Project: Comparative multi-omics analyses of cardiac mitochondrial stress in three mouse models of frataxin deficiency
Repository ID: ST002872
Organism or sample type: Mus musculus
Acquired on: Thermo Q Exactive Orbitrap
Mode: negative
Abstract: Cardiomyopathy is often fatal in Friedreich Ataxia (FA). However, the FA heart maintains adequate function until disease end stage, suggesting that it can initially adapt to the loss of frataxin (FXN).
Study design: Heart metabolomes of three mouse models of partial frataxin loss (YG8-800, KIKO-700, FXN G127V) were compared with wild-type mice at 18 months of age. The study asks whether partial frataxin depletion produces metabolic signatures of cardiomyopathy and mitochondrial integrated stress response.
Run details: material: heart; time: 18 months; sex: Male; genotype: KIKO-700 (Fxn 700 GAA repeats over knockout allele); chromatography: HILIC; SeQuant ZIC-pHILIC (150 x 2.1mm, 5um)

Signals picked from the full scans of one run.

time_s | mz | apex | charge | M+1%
36 | 82.030 | 1.3e4 | - | -
38 | 121.041 | 3.0e4 | - | -
38 | 86.000 | 1.3e4 | - | -
40 | 109.001 | 3.7e4 | - | -
40 | 116.043 | 1.3e4 | - | -
41 | 125.900 | 1.8e4 | - | -
41 | 154.037 | 1.7e4 | - | -
41 | 193.025 | 1.3e4 | - | -
42 | 187.015 | 1.5e4 | - | -
44 | 199.134 | 1.4e4 | - | -
45 | 121.041 | 3.4e4 | - | -
45 | 88.012 | 1.2e4 | - | -
46 | 147.946 | 1.4e4 | - | -
48 | 109.001 | 4.4e4 | - | -
48 | 112.048 | 2.8e4 | - | -
48 | 128.030 | 2.6e4 | - | -
48 | 106.041 | 1.3e4 | - | -
50 | 112.057 | 1.3e4 | - | -
50 | 129.032 | 1.3e4 | - | -
52 | 150.044 | 2.7e4 | - | -
52 | 417.322 | 1.4e4 | - | -
52 | 173.057 | 1.4e4 | - | -
53 | 160.052 | 1.4e4 | - | -
53 | 277.144 | 1.3e4 | - | -
56 | 128.031 | 2.6e4 | - | -
56 | 149.977 | 1.7e4 | - | -
56 | 173.035 | 1.5e4 | - | -
56 | 213.067 | 1.3e4 | - | -
58 | 113.989 | 1.3e4 | - | -
60 | 303.037 | 1.5e4 | - | -
60 | 205.072 | 1.5e4 | - | -
60 | 189.019 | 1.3e4 | - | -
61 | 149.989 | 8.7e4 | - | -
61 | 109.000 | 4.8e4 | - | -
61 | 112.047 | 2.8e4 | - | -
61 | 151.021 | 1.6e4 | - | -
61 | 122.036 | 1.3e4 | - | -
61 | 83.014 | 1.3e4 | - | -
62 | 149.989 | 7.4e4 | - | -
62 | 109.001 | 3.8e4 | - | -
62 | 223.020 | 1.3e4 | - | -
64 | 249.061 | 1.3e4 | - | -
65 | 114.936 | 9.7e4 | - | -
72 | 150.044 | 2.1e4 | - | -
72 | 123.003 | 1.3e4 | - | -
73 | 82.030 | 1.5e4 | - | -
73 | 146.036 | 1.4e4 | - | -
73 | 148.010 | 1.2e4 | - | -
74 | 177.048 | 1.7e4 | - | -
74 | 148.023 | 1.6e4 | - | -
74 | 179.903 | 1.5e4 | - | -
74 | 216.088 | 1.4e4 | - | -
74 | 119.039 | 1.3e4 | - | -
74 | 207.041 | 1.2e4 | - | -
76 | 151.022 | 1.4e4 | - | -
77 | 194.988 | 1.3e4 | - | -
78 | 110.001 | 4.2e4 | - | -
78 | 121.041 | 3.3e4 | - | -
78 | 128.031 | 2.7e4 | - | -
78 | 112.048 | 2.4e4 | - | -
80 | 149.947 | 2.3e4 | - | -
80 | 118.030 | 1.3e4 | - | -
81 | 148.999 | 1.4e4 | - | -
81 | 212.056 | 1.4e4 | - | -
81 | 198.892 | 1.4e4 | - | -
82 | 144.045 | 1.4e4 | - | -
84 | 121.041 | 3.4e4 | - | -
84 | 151.008 | 1.5e4 | - | -
84 | 169.014 | 1.4e4 | - | -
84 | 119.030 | 1.2e4 | - | -
85 | 109.001 | 4.1e4 | - | -
85 | 145.087 | 1.4e4 | - | -
85 | 119.025 | 1.4e4 | - | -
86 | 119.976 | 2.2e4 | - | -
86 | 145.999 | 1.5e4 | - | -
86 | 166.062 | 1.4e4 | - | -
86 | 199.061 | 1.3e4 | - | -
88 | 74.962 | 1.6e4 | - | -
88 | 182.021 | 1.5e4 | - | -
88 | 125.047 | 1.2e4 | - | -
91 | 157.014 | 1.6e4 | - | -
91 | 150.887 | 1.4e4 | - | -
91 | 180.926 | 1.4e4 | - | -
91 | 127.998 | 1.3e4 | - | -
92 | 177.048 | 1.8e4 | - | -
92 | 151.022 | 1.6e4 | - | -
93 | 121.041 | 3.7e4 | - | -
93 | 239.067 | 1.5e4 | - | -
93 | 191.010 | 1.4e4 | - | -
93 | 291.027 | 1.4e4 | - | -
95 | 185.118 | 1.5e4 | - | -
95 | 145.025 | 1.4e4 | - | -
95 | 119.025 | 1.4e4 | - | -
95 | 152.884 | 1.4e4 | - | -
96 | 177.034 | 1.3e4 | - | -
97 | 94.925 | 3.7e4 | - | -
99 | 92.928 | 6.1e4 | - | -
99 | 109.034 | 2.2e4 | - | -
99 | 156.965 | 1.8e4 | - | -
99 | 199.134 | 1.4e4 | - | -
99 | 117.075 | 1.3e4 | - | -
100 | 128.030 | 2.9e4 | - | -
100 | 128.031 | 2.4e4 | - | -
100 | 151.008 | 1.7e4 | - | -
100 | 177.048 | 1.4e4 | - | -
100 | 218.046 | 1.3e4 | - | -
101 | 159.102 | 1.3e4 | - | -
103 | 222.937 | 1.6e4 | - | -
104 | 121.041 | 2.8e4 | - | -
104 | 163.025 | 1.8e4 | - | -
105 | 119.976 | 1.9e4 | - | -
107 | 112.048 | 2.4e4 | - | -
107 | 160.999 | 1.6e4 | - | -
107 | 154.993 | 1.3e4 | - | -
109 | 695.311 | 7.2e4 | 1 | 38
109 | 545.047 | 2.1e4 | - | -
109 | 183.077 | 1.4e4 | - | -
109 | 119.039 | 1.4e4 | - | -
109 | 137.892 | 1.3e4 | - | -
109 | 138.028 | 1.3e4 | - | -
111 | 169.834 | 3.9e4 | - | -
111 | 112.047 | 3.0e4 | - | -
111 | 171.831 | 1.7e4 | - | -
111 | 303.037 | 1.7e4 | - | -
111 | 154.034 | 1.5e4 | - | -
111 | 216.087 | 1.3e4 | - | -
112 | 240.058 | 3.3e4 | - | -
112 | 437.240 | 3.0e4 | - | -
112 | 182.930 | 2.9e4 | - | -
112 | 166.040 | 2.4e4 | - | -
112 | 195.030 | 1.3e4 | - | -
112 | 137.010 | 1.3e4 | - | -
113 | 393.278 | 6.6e4 | - | -
113 | 481.034 | 4.0e4 | - | -
113 | 525.111 | 3.0e4 | - | -
113 | 410.221 | 2.9e4 | - | -
113 | 314.078 | 2.7e4 | - | -
113 | 403.306 | 2.2e4 | - | -
113 | 395.274 | 1.6e4 | - | -
113 | 431.047 | 1.5e4 | - | -
113 | 137.967 | 1.4e4 | - | -
114 | 461.099 | 1.3e5 | 1 | 15
114 | 313.078 | 1.2e5 | - | -
114 | 293.180 | 6.5e4 | - | -
114 | 417.022 | 5.8e4 | - | -
114 | 349.130 | 4.4e4 | - | -
114 | 412.966 | 3.1e4 | - | -
114 | 325.184 | 3.0e4 | - | -
114 | 315.075 | 1.8e4 | - | -
114 | 225.062 | 1.7e4 | - | -
114 | 657.443 | 1.7e4 | - | -
116 | 541.359 | 1.5e5 | 1 | 31
116 | 640.400 | 1.2e5 | 1 | 31
116 | 323.106 | 1.1e5 | 1 | 14
116 | 473.218 | 1.0e5 | 1 | 31
116 | 311.169 | 8.3e4 | - | -
116 | 599.401 | 4.8e4 | 1 | 43
116 | 96.959 | 3.9e4 | - | -
116 | 401.027 | 3.2e4 | - | -
116 | 309.174 | 3.1e4 | - | -
116 | 79.956 | 2.4e4 | - | -
116 | 393.093 | 1.6e4 | - | -
116 | 507.101 | 1.6e4 | - | -
116 | 201.113 | 1.3e4 | - | -
117 | 531.303 | 1.3e5 | 1 | 32
117 | 553.285 | 1.2e5 | 1 | 28
117 | 305.140 | 3.0e4 | - | -
117 | 365.073 | 1.7e4 | - | -
117 | 443.088 | 1.5e4 | - | -
117 | 147.946 | 1.4e4 | - | -
118 | 297.153 | 7.7e4 | - | -
118 | 223.028 | 6.1e4 | - | -
118 | 347.151 | 5.7e4 | - | -
118 | 353.010 | 5.5e4 | - | -
118 | 445.200 | 4.3e4 | - | -
118 | 445.186 | 2.7e4 | - | -
118 | 251.132 | 2.6e4 | - | -
118 | 239.067 | 1.9e4 | - | -
119 | 237.117 | 6.1e4 | - | -
119 | 333.074 | 5.1e4 | - | -
119 | 354.951 | 5.0e4 | - | -
119 | 351.128 | 2.4e4 | - | -
119 | 312.172 | 1.7e4 | - | -
121 | 425.276 | 1.4e5 | 1 | 23
121 | 279.127 | 1.0e5 | - | -
121 | 303.233 | 3.8e4 | - | -
121 | 121.041 | 3.4e4 | - | -
121 | 167.837 | 3.0e4 | - | -
121 | 127.034 | 2.2e4 | - | -
121 | 379.076 | 2.2e4 | - | -
121 | 269.248 | 1.9e4 | - | -
121 | 171.831 | 1.9e4 | - | -
121 | 177.048 | 1.6e4 | - | -
122 | 279.233 | 3.3e4 | - | -
122 | 211.134 | 3.0e4 | - | -
122 | 128.031 | 2.6e4 | - | -
122 | 157.033 | 1.9e4 | - | -
122 | 151.008 | 1.6e4 | - | -
122 | 205.072 | 1.5e4 | - | -
123 | 241.056 | 3.1e4 | - | -
123 | 427.053 | 1.7e4 | - | -
124 | 368.174 | 8.7e4 | - | -
124 | 281.143 | 6.1e4 | - | -
124 | 341.155 | 4.8e4 | - | -
124 | 253.217 | 2.7e4 | - | -
126 | 447.134 | 5.6e4 | - | -
126 | 367.234 | 5.1e4 | - | -
126 | 346.260 | 4.3e4 | - | -
126 | 191.108 | 3.8e4 | - | -
126 | 277.144 | 1.9e4 | - | -
126 | 291.160 | 1.5e4 | - | -
126 | 431.048 | 1.4e4 | - | -
127 | 146.988 | 4.4e4 | - | -
127 | 157.014 | 1.5e4 | - | -
128 | 227.202 | 1.4e5 | 1 | 19
128 | 274.980 | 1.1e5 | - | -
128 | 249.186 | 3.7e4 | - | -
128 | 195.139 | 2.3e4 | - | -
128 | 98.036 | 1.8e4 | - | -
128 | 312.127 | 1.8e4 | - | -
129 | 269.212 | 6.2e4 | - | -
129 | 297.243 | 5.8e4 | - | -
129 | 237.186 | 5.0e4 | - | -
129 | 225.186 | 3.9e4 | - | -
129 | 233.046 | 3.2e4 | - | -
129 | 223.170 | 2.8e4 | - | -
129 | 247.170 | 2.4e4 | - | -
129 | 237.150 | 2.0e4 | - | -
129 | 177.048 | 1.7e4 | - | -
129 | 733.386 | 1.5e4 | - | -
129 | 229.181 | 1.5e4 | - | -
129 | 136.052 | 1.4e4 | - | -
131 | 295.228 | 1.3e5 | 1 | 21
131 | 213.186 | 8.2e4 | - | -
131 | 225.062 | 4.2e4 | - | -
131 | 267.196 | 2.0e4 | - | -
131 | 163.061 | 1.9e4 | - | -
131 | 151.020 | 1.6e4 | - | -
131 | 243.196 | 1.5e4 | - | -
132 | 112.048 | 2.2e4 | - | -
132 | 689.359 | 2.1e4 | - | -
132 | 125.061 | 1.3e4 | - | -
133 | 582.377 | 9.2e4 | 1 | 30
133 | 293.176 | 8.9e4 | 1 | 20
133 | 241.181 | 5.8e4 | - | -
133 | 293.212 | 5.4e4 | - | -
133 | 138.031 | 4.7e4 | - | -
133 | 645.333 | 2.5e4 | - | -
133 | 601.307 | 2.4e4 | - | -
133 | 561.312 | 2.4e4 | - | -
133 | 150.044 | 1.9e4 | - | -
133 | 151.008 | 1.7e4 | - | -
133 | 119.025 | 1.6e4 | - | -
133 | 211.170 | 1.6e4 | - | -
133 | 605.339 | 1.3e4 | - | -
133 | 117.929 | 1.2e4 | - | -
135 | 109.001 | 4.5e4 | - | -
135 | 239.165 | 3.2e4 | - | -
135 | 271.228 | 2.9e4 | - | -
135 | 197.057 | 1.8e4 | - | -
135 | 100.012 | 1.7e4 | - | -
135 | 135.056 | 1.4e4 | - | -
135 | 291.027 | 1.3e4 | - | -
136 | 137.010 | 1.4e4 | - | -
136 | 74.962 | 1.4e4 | - | -
137 | 274.112 | 5.4e4 | - | -
137 | 197.155 | 4.3e4 | - | -
137 | 311.223 | 3.0e4 | - | -
137 | 517.286 | 2.4e4 | - | -
138 | 185.154 | 1.1e5 | 1 | 12
138 | 473.260 | 2.3e4 | - | -
138 | 277.976 | 2.2e4 | - | -
138 | 279.973 | 2.1e4 | - | -
138 | 557.280 | 1.9e4 | - | -
138 | 109.009 | 1.7e4 | - | -
138 | 212.056 | 1.7e4 | - | -
138 | 227.165 | 1.5e4 | - | -
138 | 166.062 | 1.5e4 | - | -
138 | 194.988 | 1.4e4 | - | -
138 | 154.993 | 1.4e4 | - | -
138 | 239.067 | 1.4e4 | - | -
138 | 107.008 | 1.3e4 | - | -
140 | 215.165 | 4.8e4 | - | -
140 | 201.149 | 3.2e4 | - | -
140 | 209.118 | 3.0e4 | - | -
141 | 554.346 | 5.7e4 | 1 | 34
141 | 255.010 | 5.2e4 | - | -
141 | 315.254 | 1.8e4 | - | -
142 | 213.150 | 8.5e4 | - | -
142 | 201.022 | 6.7e4 | 1 | 21
142 | 272.096 | 4.1e4 | - | -
142 | 429.234 | 2.5e4 | - | -
142 | 183.139 | 2.5e4 | - | -
142 | 133.041 | 1.6e4 | - | -
142 | 265.108 | 1.4e4 | - | -
142 | 278.916 | 1.4e4 | - | -
144 | 162.982 | 9.7e4 | - | -
144 | 118.992 | 3.9e4 | - | -
144 | 149.947 | 2.2e4 | - | -
144 | 151.021 | 1.7e4 | - | -
144 | 217.035 | 1.6e4 | - | -
144 | 218.103 | 1.3e4 | - | -
145 | 313.238 | 1.7e4 | - | -
145 | 246.057 | 1.4e4 | - | -
146 | 320.042 | 1.0e5 | 1 | 27
146 | 260.096 | 2.6e4 | - | -
146 | 140.071 | 1.5e4 | - | -
146 | 204.924 | 1.4e4 | - | -
146 | 181.014 | 1.3e4 | - | -
148 | 253.144 | 3.5e4 | - | -
148 | 211.134 | 2.3e4 | - | -
148 | 229.144 | 1.9e4 | - | -
148 | 100.986 | 1.9e4 | - | -
148 | 215.129 | 1.7e4 | - | -
148 | 245.103 | 1.7e4 | - | -
148 | 225.008 | 1.3e4 | - | -
148 | 148.970 | 1.3e4 | - | -
149 | 125.047 | 1.3e4 | - | -
150 | 132.038 | 1.5e4 | - | -
150 | 217.144 | 1.3e4 | - | -
152 | 144.045 | 1.3e5 | - | -
152 | 169.123 | 3.9e4 | - | -
153 | 149.989 | 8.2e4 | - | -
153 | 251.088 | 4.2e4 | - | -
153 | 126.970 | 2.0e4 | - | -
153 | 119.025 | 1.4e4 | - | -
154 | 187.134 | 1.1e5 | - | -
154 | 173.118 | 7.8e4 | - | -
154 | 119.976 | 2.4e4 | - | -
154 | 245.049 | 1.9e4 | - | -
154 | 184.938 | 1.9e4 | - | -
154 | 151.021 | 1.8e4 | - | -
154 | 177.048 | 1.8e4 | - | -
154 | 119.039 | 1.4e4 | - | -
154 | 191.010 | 1.3e4 | - | -
154 | 205.062 | 1.3e4 | - | -
155 | 167.020 | 1.8e4 | - | -
155 | 258.080 | 1.5e4 | - | -
155 | 102.028 | 1.4e4 | - | -
157 | 109.001 | 4.2e4 | - | -
157 | 195.030 | 2.4e4 | - | -
157 | 160.999 | 1.3e4 | - | -
158 | 248.080 | 5.8e4 | - | -
158 | 221.082 | 2.2e4 | - | -
158 | 164.046 | 1.4e4 | - | -
158 | 125.900 | 1.2e4 | - | -
159 | 138.031 | 4.1e4 | - | -
159 | 297.134 | 1.7e4 | - | -
159 | 177.905 | 1.6e4 | - | -
159 | 114.030 | 1.6e4 | - | -
159 | 170.011 | 1.6e4 | - | -
159 | 497.167 | 1.3e4 | - | -
161 | 201.113 | 1.1e5 | - | -
161 | 244.065 | 4.7e4 | - | -
161 | 177.048 | 1.6e4 | - | -
161 | 220.948 | 1.4e4 | - | -
161 | 112.012 | 1.3e4 | - | -
162 | 155.108 | 5.5e4 | - | -
162 | 177.092 | 3.5e4 | - | -
165 | 244.965 | 6.1e4 | - | -
165 | 288.091 | 3.6e4 | - | -
165 | 107.050 | 3.2e4 | - | -
165 | 183.004 | 2.8e4 | - | -
165 | 202.091 | 2.8e4 | - | -
165 | 397.003 | 2.7e4 | - | -
165 | 246.962 | 2.2e4 | - | -
165 | 107.956 | 1.9e4 | - | -
165 | 183.066 | 1.7e4 | - | -
165 | 154.034 | 1.6e4 | - | -
165 | 183.041 | 1.4e4 | - | -
166 | 498.289 | 2.3e4 | - | -
166 | 248.582 | 2.0e4 | - | -
166 | 188.006 | 1.9e4 | - | -
166 | 253.093 | 1.6e4 | - | -
166 | 393.093 | 1.2e4 | - | -
166 | 122.061 | 1.2e4 | - | -
167 | 141.092 | 3.1e4 | - | -
167 | 121.041 | 2.9e4 | - | -
167 | 166.025 | 1.8e4 | - | -
167 | 153.092 | 1.7e4 | - | -
167 | 177.048 | 1.6e4 | - | -
167 | 169.834 | 1.4e4 | - | -
167 | 82.030 | 1.3e4 | - | -
167 | 194.988 | 1.3e4 | - | -
167 | 145.025 | 1.2e4 | - | -
169 | 119.025 | 1.4e4 | - | -
170 | 242.007 | 5.8e4 | - | -
170 | 214.988 | 5.1e4 | - | -
170 | 139.023 | 2.5e4 | - | -
170 | 149.000 | 2.1e4 | - | -
170 | 151.008 | 1.6e4 | - | -
170 | 203.046 | 1.4e4 | - | -
170 | 173.057 | 1.3e4 | - | -
171 | 167.061 | 4.5e4 | - | -
171 | 177.032 | 2.7e4 | - | -
171 | 260.096 | 2.1e4 | - | -
171 | 135.056 | 1.6e4 | - | -
171 | 198.041 | 1.6e4 | - | -
173 | 163.076 | 1.0e5 | - | -
173 | 329.233 | 3.2e4 | - | -
